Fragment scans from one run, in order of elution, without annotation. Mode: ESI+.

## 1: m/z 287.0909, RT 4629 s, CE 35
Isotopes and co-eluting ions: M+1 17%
Ion m/z	Abund
200.9875	29
202.9433	999
204.0010	373
215.0530	13

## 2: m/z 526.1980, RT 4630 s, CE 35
Ion m/z	Abund
234.2836	206
253.2615	237
327.3243	283
362.3312	262
364.2432	340
438.2937	238
448.0851	327
452.1512	269
463.1916	260
466.3816	205
476.2391	284
479.9208	251
491.1943	304
494.4626	313
507.0852	432
508.3428	999
509.4087	287
517.0121	383

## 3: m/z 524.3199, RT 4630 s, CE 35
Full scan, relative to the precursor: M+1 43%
Ion m/z	Abund
264.9616	243
274.9498	227
294.8839	328
331.0394	175
339.1742	224
346.2946	178
407.9163	167
464.3489	380
465.3732	215
466.0596	191
467.0694	369
471.3147	167
478.2461	340
479.6799	313
480.7870	193
489.4471	999
506.2515	361
515.5873	248

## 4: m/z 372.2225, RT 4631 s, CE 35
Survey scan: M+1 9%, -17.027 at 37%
Ion m/z	Abund
119.0306	17
132.8417	17
204.1920	20
220.1984	21
227.1993	19
240.8844	15
264.2380	14
283.2910	999
325.8965	19
327.3232	16
329.2921	14
337.1621	41
339.3019	14
341.3265	25
354.2352	251
354.9434	99
355.9588	41
363.2795	29

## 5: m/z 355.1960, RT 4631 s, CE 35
Ion m/z	Abund
149.1901	42
209.2686	33
239.1634	30
253.2062	29
267.0938	93
294.7865	67
297.1904	54
309.1588	23
313.1091	99
313.8730	172
319.3472	22
327.2281	79
331.1436	29
332.1069	51
336.6663	391
337.3972	999
338.3376	30
340.3758	19

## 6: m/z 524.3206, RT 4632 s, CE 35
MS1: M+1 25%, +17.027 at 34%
Ion m/z	Abund
265.9940	97
284.9620	124
300.3362	242
311.3315	227
330.0535	169
362.1174	256
386.9699	109
425.3207	109
432.4354	124
460.1938	129
465.1341	196
466.5130	284
467.4230	470
488.4984	272
489.4081	465
506.3726	999
507.0368	172
515.0735	129

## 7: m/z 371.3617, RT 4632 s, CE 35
Ion m/z	Abund
171.1657	54
186.1765	236
199.0456	43
205.0877	39
207.0666	45
213.9048	57
223.1796	73
240.7943	45
253.1539	59
281.7414	121
291.7639	86
309.2671	48
313.2388	152
335.1703	63
339.3217	141
343.3885	189
353.2691	999
354.2182	219

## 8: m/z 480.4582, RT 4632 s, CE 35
Ion m/z	Abund
140.8295	151
184.1697	208
346.2100	154
353.1209	92
357.2350	368
359.8407	125
379.2238	106
389.2110	131
392.4409	100
405.3563	90
409.3543	158
421.1546	243
423.2039	999
434.1784	140
445.2934	143
462.3636	955
463.0370	634
471.2732	267

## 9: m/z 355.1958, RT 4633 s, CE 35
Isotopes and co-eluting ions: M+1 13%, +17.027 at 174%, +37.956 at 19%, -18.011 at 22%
Ion m/z	Abund
223.1823	60
236.8711	33
241.1237	53
243.1803	26
267.0343	70
277.2553	33
281.2876	32
284.9281	23
295.2170	26
296.6894	26
309.2625	80
313.2877	226
314.2989	150
319.1833	30
331.2123	56
331.9956	38
337.2390	999
339.0001	37

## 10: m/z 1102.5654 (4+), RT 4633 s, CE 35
Ion m/z	Abund
455.0069	218
1023.7036	410
1070.0178	297
1084.1390	180
1234.9202	999
1306.2762	672
1321.6576	385
1349.2301	210
1357.0409	427
1376.0258	455
1376.7244	313
1404.9105	216
1543.2963	248
1572.2355	296
1593.3649	415
1669.2887	240
1678.7999	394
1735.0398	206

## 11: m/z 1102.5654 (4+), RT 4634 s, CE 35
Ion m/z	Abund
507.5213	233
564.5112	145
632.5733	215
641.2551	133
707.5260	255
779.4493	133
825.6051	109
857.5125	156
940.4789	999
1018.3691	132
1030.3448	480
1066.6718	203
1069.1384	536
1084.2930	453
1084.8989	200
1357.2466	355

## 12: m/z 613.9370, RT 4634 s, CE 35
Ion m/z	Abund
265.0845	172
277.0991	307
425.0813	188
441.4243	371
481.3894	167
483.0952	372
484.0593	161
520.4135	238
524.0630	272
540.1457	191
554.2997	165
555.2951	639
577.6660	164
580.9570	272
581.5806	379
583.2443	186
595.2095	999
596.0935	529

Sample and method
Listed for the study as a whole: Petroselinum crispum, blank sample
MS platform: LTQ-FT (Thermo Fisher Scientific)
Sample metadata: treatment: greenhouse grown; tissue: shoot; cultivar: Paramount
Project: LC-MS analysis of parsley
Repository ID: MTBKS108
